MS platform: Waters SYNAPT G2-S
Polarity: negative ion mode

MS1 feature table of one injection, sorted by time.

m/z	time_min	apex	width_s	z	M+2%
101.934	9.99	1.3e3	125	-	-
102.957	9.99	1.3e3	88	-	-
274.883	9.99	1.2e3	45	-	-
220.954	9.99	1.0e3	32	-	-
520.904	9.99	1.0e3	65	-	-
322.891	9.99	8.6e2	57	-	-
688.823	9.99	8.5e2	85	-	-
604.863	9.99	7.9e2	125	-	-
157.012	9.99	7.3e2	93	-	-
157.036	9.99	6.4e2	110	-	-
720.767	9.99	5.7e2	48	-	-
500.839	9.99	5.1e2	28	-	-
249.963	9.99	4.4e2	80	-	-
196.097	9.99	4.3e2	96	-	-
846.711	9.99	4.0e2	17	-	-
221.953	9.99	3.6e2	36	-	-
212.909	9.99	3.6e2	41	-	-
562.800	9.99	3.4e2	53	-	-
814.679	9.99	3.0e2	36	-	-
293.009	9.99	3.0e2	77	-	-
141.924	10.07	7.3e2	76	-	-
554.849	10.07	3.9e2	25	-	-
234.983	10.07	3.6e2	40	-	-
628.773	10.07	3.5e2	28	-	-
736.746	10.07	3.3e2	84	-	-
730.807	10.07	3.1e2	36	-	-
538.875	10.07	3.0e2	25	-	-
254.955	10.07	2.9e2	16	-	-
612.805	10.07	2.9e2	96	-	-
228.902	10.07	2.8e2	36	-	-
470.893	10.07	2.8e2	73	-	-
662.816	10.07	2.5e2	32	-	-
266.957	10.07	2.1e2	48	-	-
606.862	10.07	1.7e2	73	-	-
228.980	10.13	3.8e2	61	-	-
409.200	10.21	1.3e3	16	-	-
145.923	10.21	4.3e2	56	-	-
824.789	10.21	4.1e2	28	-	-
652.776	10.21	4.1e2	45	-	-
254.916	10.21	2.2e2	36	-	-
328.807	10.21	1.5e2	36	-	-
409.306	10.27	3.9e3	15	-	-
452.917	10.27	1.3e3	91	-	-
425.253	10.27	1.2e3	40	1	-
536.877	10.27	1.1e3	113	-	-
271.062	10.27	6.0e2	88	-	-
426.831	10.27	5.4e2	36	-	-
458.862	10.27	5.3e2	65	-	-
756.807	10.27	4.8e2	48	-	-
324.888	10.27	4.7e2	41	-	-
225.024	10.27	4.4e2	113	-	-
442.889	10.27	4.2e2	65	-	-
610.808	10.27	4.1e2	93	-	-
460.860	10.27	3.5e2	41	-	-
544.818	10.27	2.9e2	56	-	-
778.726	10.27	2.9e2	56	-	-
630.789	10.27	2.7e2	33	-	-
376.902	10.27	2.2e2	33	-	-
128.928	10.33	1.3e3	109	-	-
636.809	10.33	7.7e2	28	-	-
622.835	10.33	4.1e2	45	-	-
626.779	10.33	4.1e2	89	-	-
101.942	10.33	2.9e2	60	-	-
486.862	10.33	2.8e2	61	-	-
192.971	10.33	2.5e2	109	-	-
233.972	10.41	1.4e3	108	-	-
236.960	10.41	6.1e2	93	-	-
184.098	10.41	5.2e2	110	-	-
542.819	10.41	4.8e2	25	-	-
170.943	10.41	4.5e2	28	-	-
234.972	10.41	4.3e2	60	-	-
348.882	10.41	3.9e2	43	-	-
762.747	10.41	3.2e2	33	-	-
125.929	10.41	3.0e2	112	-	-
296.887	10.41	2.3e2	60	-	-
160.040	10.41	2.1e2	40	-	-
306.916	10.46	1.1e3	116	-	-
102.932	10.46	4.8e2	98	-	-
442.892	10.46	4.5e2	16	-	-
197.043	10.46	4.3e2	33	-	-
262.977	10.46	2.8e2	64	-	-
740.835	10.46	2.6e2	93	-	-
502.839	10.46	2.5e2	63	-	-
738.749	10.46	2.0e2	28	-	-
458.772	10.46	1.8e2	45	-	-
257.047	10.46	1.8e2	28	-	-
206.988	10.54	4.3e2	63	-	-
354.200	10.54	4.0e2	73	-	-
402.904	10.54	3.9e2	68	-	-
490.809	10.54	2.7e2	76	-	-
360.970	10.54	2.5e2	81	-	-
252.979	10.54	2.4e2	32	-	-
808.822	10.54	1.8e2	35	-	-
355.195	10.54	1.8e2	41	-	-
500.839	10.60	6.8e2	56	-	-
772.781	10.60	6.2e2	51	-	-
474.839	10.60	5.9e2	23	-	-
452.199	10.60	5.8e2	69	-	-
240.927	10.60	5.5e2	97	-	-
308.913	10.60	4.7e2	97	-	-
250.963	10.60	3.8e2	84	-	-
113.989	10.60	3.5e2	28	-	-
348.996	10.60	3.5e2	28	-	-
790.763	10.60	3.5e2	28	-	-
558.795	10.60	3.1e2	80	-	-
638.811	10.60	2.9e2	76	-	-
131.035	10.60	2.6e2	32	-	-
670.761	10.60	2.0e2	44	-	-
165.979	10.60	1.9e2	76	-	-
796.702	10.60	1.8e2	25	-	-
332.919	10.68	2.3e3	92	-	-
400.905	10.68	1.9e3	93	-	-
468.891	10.68	1.7e3	108	-	-
416.878	10.68	1.0e3	73	-	-
636.809	10.68	9.4e2	48	-	-
568.824	10.68	9.1e2	133	-	-
473.177	10.68	6.5e2	56	-	-
788.754	10.68	5.9e2	109	-	-
254.904	10.68	5.5e2	108	-	-
526.847	10.68	5.3e2	36	-	-
520.908	10.68	4.6e2	20	-	-
672.848	10.68	4.6e2	108	-	-
234.980	10.68	3.8e2	20	-	-
554.848	10.68	3.0e2	40	-	-
353.158	10.68	2.7e2	28	-	-
392.872	10.68	2.7e2	77	-	-
774.782	10.68	2.4e2	41	-	-
280.897	10.68	2.4e2	23	-	-
664.816	10.68	2.3e2	44	-	-
605.868	10.68	2.1e2	40	-	-
144.066	10.68	1.8e2	36	-	-
353.197	10.74	2.0e3	64	-	-
748.516	10.74	9.8e2	12	-	-
368.974	10.74	2.6e2	64	-	-
201.990	10.74	2.5e2	40	-	-
168.989	10.74	2.3e2	43	-	-
846.718	10.74	2.1e2	48	-	-
376.898	10.74	1.8e2	25	-	-
139.002	10.74	1.4e2	36	-	-
712.743	10.79	3.0e2	25	-	-
668.760	10.79	2.9e2	73	-	-
622.832	10.79	2.7e2	43	-	-
328.127	10.79	2.5e2	33	-	-
736.737	10.79	2.4e2	41	-	-
333.007	10.79	2.2e2	33	-	-
173.009	10.79	2.0e2	32	-	-
774.531	10.87	3.8e2	21	-	-
233.154	10.87	3.8e2	25	-	-
638.803	10.87	2.7e2	23	-	-
237.111	10.87	2.4e2	105	-	-
236.997	10.87	1.8e2	43	-	-
301.056	10.87	1.2e2	48	-	-
834.553	10.93	4.5e3	20	1	-
451.195	10.93	2.0e3	92	-	-
265.107	10.93	5.3e2	87	-	-
694.767	10.93	4.3e2	84	-	-
459.209	10.93	3.5e2	84	-	-
469.895	10.93	1.9e2	28	-	-
173.082	10.93	1.7e2	40	-	-
194.991	10.93	1.6e2	40	-	-
752.716	10.93	1.6e2	23	-	-
826.546	11.01	4.4e3	16	1	13
604.866	11.01	5.5e2	28	-	-
720.772	11.01	3.9e2	76	-	-
570.824	11.01	3.2e2	76	-	-
129.929	11.01	3.1e2	89	-	-
216.980	11.01	2.5e2	64	-	-
135.046	11.01	2.5e2	48	-	-
763.563	11.01	2.0e2	59	-	-
656.874	11.01	2.0e2	25	-	-
142.927	11.01	1.8e2	31	-	-
393.167	11.01	1.7e2	44	-	-
299.258	11.01	1.5e2	23	-	-
316.945	11.07	3.6e3	88	-	-
822.553	11.07	2.3e3	16	1	12
484.864	11.07	1.5e3	96	-	-
584.795	11.07	4.9e2	31	-	-
762.752	11.07	4.7e2	44	-	-
840.768	11.07	3.9e2	80	-	-
762.533	11.07	3.7e2	15	-	-
164.929	11.07	3.0e2	20	-	-
594.838	11.07	3.0e2	48	-	-
538.873	11.07	2.3e2	31	-	-
277.143	11.07	2.1e2	28	-	-
838.487	11.07	1.9e2	28	-	-
552.851	11.15	1.3e3	113	-	-
348.892	11.15	1.1e3	51	-	-
704.795	11.15	9.8e2	68	-	-
620.837	11.15	9.5e2	108	-	-
542.823	11.15	5.3e2	16	-	-
334.919	11.15	4.4e2	15	-	-
628.779	11.15	3.3e2	28	-	-
476.833	11.15	2.8e2	84	-	-
790.751	11.15	2.4e2	31	-	-
154.997	11.15	1.8e2	36	-	-
489.149	11.15	1.7e2	36	-	-
557.193	11.20	6.2e2	40	-	-
469.278	11.20	5.6e2	33	-	-
738.500	11.20	3.6e2	28	-	-
212.910	11.20	2.8e2	31	-	-
725.112	11.20	2.7e2	36	-	-
589.134	11.20	2.6e2	31	-	-
800.543	11.26	8.3e2	33	-	-
491.205	11.26	4.6e2	20	-	-
145.050	11.26	2.3e2	100	-	-
642.155	11.26	1.8e2	33	-	-
429.185	11.26	1.7e2	25	-	-
802.563	11.34	9.2e2	24	1	-
491.353	11.40	1.8e3	52	1	18
827.539	11.40	6.4e2	31	-	-
205.086	11.40	5.7e2	43	-	-
233.080	11.40	5.3e2	40	-	-
249.109	11.40	3.5e2	40	-	-
337.026	11.40	1.4e2	20	-	-
505.182	11.48	9.0e2	44	-	-
248.104	11.48	7.6e2	36	-	-
641.152	11.48	4.8e2	36	-	-
321.215	11.48	3.1e2	28	-	-
489.207	11.53	4.1e3	40	1	-
385.159	11.53	2.1e3	48	1	-
220.109	11.53	4.4e2	48	-	-
625.181	11.53	3.2e2	40	-	-
249.112	11.53	2.9e2	56	-	-
479.181	11.53	2.7e2	35	-	-
657.331	11.61	3.6e3	23	1	10
802.548	11.61	2.4e3	31	-	-
828.558	11.61	1.2e3	20	1	-
772.517	11.61	1.0e3	64	1	-
205.049	11.61	4.0e2	36	-	-
195.050	11.61	3.7e2	96	-	-
573.165	11.61	3.3e2	24	-	-
709.138	11.61	3.1e2	48	-	-
226.910	11.61	2.5e2	20	-	-
747.504	11.61	2.4e2	28	-	-
828.530	11.61	2.3e2	25	-	-
167.033	11.61	2.2e2	15	-	-
187.008	11.61	1.4e2	28	-	-
245.010	11.61	1.3e2	40	-	-
688.817	11.67	3.6e2	16	-	-
485.081	11.67	3.5e2	51	-	-
692.530	11.67	2.0e2	59	-	-
201.113	11.67	1.9e2	56	-	-
397.222	11.73	1.1e3	56	1	-
839.591	11.73	5.1e2	43	-	-
250.143	11.73	4.2e2	109	-	-
840.580	11.73	3.0e2	12	-	-
804.558	11.73	2.6e2	33	-	-
778.562	11.73	2.6e2	20	-	-
353.200	11.73	2.5e2	36	-	-
199.097	11.73	2.3e2	33	-	-
153.030	11.73	1.5e2	48	-	-
219.102	11.81	2.7e2	43	-	-
537.106	11.81	1.6e2	25	-	-
296.174	11.81	1.5e2	31	-	-
147.065	11.81	1.4e2	53	-	-
391.221	11.86	2.3e3	217	1	-
812.565	11.86	1.3e3	28	1	15
804.723	11.86	4.3e2	31	-	-
158.081	11.86	3.7e2	33	-	-
170.938	11.86	2.6e2	28	-	-
333.920	11.86	2.3e2	28	-	-
245.976	11.86	2.0e2	43	-	-
166.955	11.86	1.9e2	33	-	-
151.000	11.86	1.6e2	31	-	-
812.569	11.94	1.1e3	31	1	18
756.805	11.94	8.5e2	20	-	-
746.502	11.94	2.4e2	71	-	-
748.513	11.94	2.2e2	36	-	-
258.989	11.94	2.2e2	28	-	-
221.002	11.94	2.1e2	25	-	-
390.264	11.94	1.7e2	40	-	-
341.139	12.00	5.1e2	81	-	-
283.109	12.00	4.8e2	81	-	-
172.990	12.00	3.4e2	33	-	-
465.298	12.00	3.1e2	96	-	-
328.184	12.00	2.7e2	20	-	-
212.985	12.00	2.4e2	44	-	-
376.943	12.00	2.1e2	72	-	-
216.944	12.00	1.3e2	31	-	-
361.163	12.08	7.2e2	41	-	-
392.226	12.08	5.8e2	44	-	-
338.864	12.08	3.6e2	93	-	-
642.754	12.08	3.4e2	28	-	-
237.943	12.08	2.9e2	48	-	-
360.994	12.08	2.8e2	28	-	-
469.895	12.08	2.4e2	51	-	-
113.989	12.08	2.4e2	35	-	-
109.029	12.08	1.6e2	40	-	-
293.010	12.08	1.6e2	36	-	-
335.185	12.08	1.5e2	36	-	-
409.240	12.08	1.4e2	28	-	-
295.172	12.14	8.3e2	56	-	-
394.173	12.14	4.2e2	44	-	-
774.777	12.14	3.5e2	44	-	-
192.972	12.14	3.5e2	15	-	-
321.208	12.14	3.4e2	104	-	-
674.312	12.14	2.8e2	76	-	-
722.763	12.14	2.8e2	48	-	-
145.930	12.14	2.0e2	64	-	-
662.827	12.14	1.9e2	31	-	-
544.817	12.14	1.8e2	43	-	-
166.016	12.14	1.7e2	53	-	-
244.975	12.19	7.8e2	93	-	-
432.850	12.19	7.3e2	28	-	-
804.576	12.19	4.7e2	32	-	-
323.187	12.27	4.5e2	49	-	-
234.976	12.27	4.5e2	51	-	-
748.779	12.27	2.8e2	44	-	-
144.066	12.27	2.1e2	116	-	-
281.248	12.27	1.8e2	20	-	-
352.944	12.27	1.6e2	28	-	-
395.243	12.33	5.3e2	40	-	-
183.011	12.33	5.2e2	40	-	-
652.790	12.33	5.2e2	53	-	-
341.001	12.33	4.7e2	68	-	-
794.698	12.33	4.3e2	56	-	-
684.735	12.33	3.3e2	53	-	-
209.079	12.33	2.6e2	61	-	-
789.755	12.33	2.3e2	16	-	-
378.273	12.33	2.1e2	41	-	-
269.045	12.41	3.9e2	73	-	-
274.883	12.41	2.8e2	56	-	-
129.929	12.41	2.6e2	56	-	-
127.015	12.41	2.4e2	104	-	-
752.723	12.41	2.2e2	56	-	-
196.096	12.41	1.8e2	35	-	-
804.563	12.47	6.6e2	28	-	-
255.233	12.47	3.7e2	20	-	-
710.736	12.47	3.0e2	68	-	-
218.987	12.47	2.6e2	99	-	-
171.946	12.47	2.6e2	120	-	-
179.034	12.47	2.5e2	36	-	-
250.962	12.47	2.5e2	71	-	-
340.862	12.47	2.4e2	48	-	-
128.035	12.47	2.3e2	53	-	-
337.182	12.47	2.1e2	25	-	-
545.115	12.47	1.9e2	41	-	-
325.109	12.47	1.9e2	33	-	-
537.879	12.47	1.8e2	20	-	-
728.712	12.55	3.9e2	43	-	-
197.042	12.55	3.8e2	61	-	-
142.996	12.55	3.5e2	56	-	-
197.991	12.55	3.4e2	84	-	-
409.140	12.55	3.3e2	44	-	-
774.536	12.55	3.0e2	48	-	-
237.035	12.55	2.9e2	25	-	-
832.735	12.55	2.1e2	33	-	-
195.065	12.55	2.0e2	40	-	-
428.955	12.55	1.9e2	36	-	-
376.899	12.55	1.5e2	35	-	-
383.186	12.60	1.3e3	93	1	-
233.971	12.60	1.3e3	96	-	-
417.236	12.60	8.7e2	116	1	-
135.895	12.60	6.6e2	64	-	-
441.247	12.60	6.4e2	41	-	-
220.954	12.60	5.0e2	64	-	-
830.578	12.60	4.1e2	45	-	-
644.753	12.60	3.5e2	20	-	-
448.825	12.60	3.5e2	32	-	-
560.793	12.60	3.0e2	84	-	-
216.979	12.60	2.6e2	40	-	-
680.793	12.60	2.2e2	68	-	-
689.826	12.60	2.2e2	36	-	-
322.890	12.66	8.5e2	88	-	-
381.170	12.66	5.8e2	93	-	-
668.761	12.66	5.2e2	40	-	-
369.171	12.66	4.1e2	53	-	-
200.858	12.66	4.0e2	61	-	-
780.723	12.66	3.8e2	28	-	-
266.932	12.66	3.4e2	80	-	-
113.988	12.66	3.4e2	45	-	-
333.015	12.66	3.3e2	64	-	-
814.764	12.66	3.2e2	76	-	-
219.102	12.66	3.1e2	36	-	-
460.860	12.66	2.9e2	56	-	-
473.278	12.66	2.9e2	40	-	-
151.040	12.66	2.5e2	164	-	-
742.688	12.66	2.2e2	51	-	-
692.527	12.66	1.9e2	15	-	-
221.954	12.66	1.6e2	32	-	-
213.014	12.74	1.1e3	140	-	-
353.139	12.74	8.7e2	93	1	-
292.985	12.74	5.6e2	69	-	-
154.947	12.74	4.9e2	20	-	-
673.312	12.74	4.6e2	89	-	-
443.291	12.74	3.8e2	76	-	-
172.957	12.74	3.1e2	68	-	-
407.170	12.74	2.8e2	28	-	-
262.119	12.74	2.7e2	28	-	-
181.002	12.74	2.7e2	51	-	-
262.976	12.74	2.5e2	41	-	-
383.140	12.74	2.0e2	56	-	-
134.895	12.80	4.6e3	104	-	-
355.155	12.80	2.5e3	84	1	-
610.806	12.80	7.7e2	36	-	-
327.126	12.80	7.6e2	25	-	-
134.047	12.80	7.1e2	88	-	-
138.020	12.80	5.2e2	84	-	-
225.023	12.80	4.1e2	68	-	-
434.854	12.80	3.3e2	48	-	-
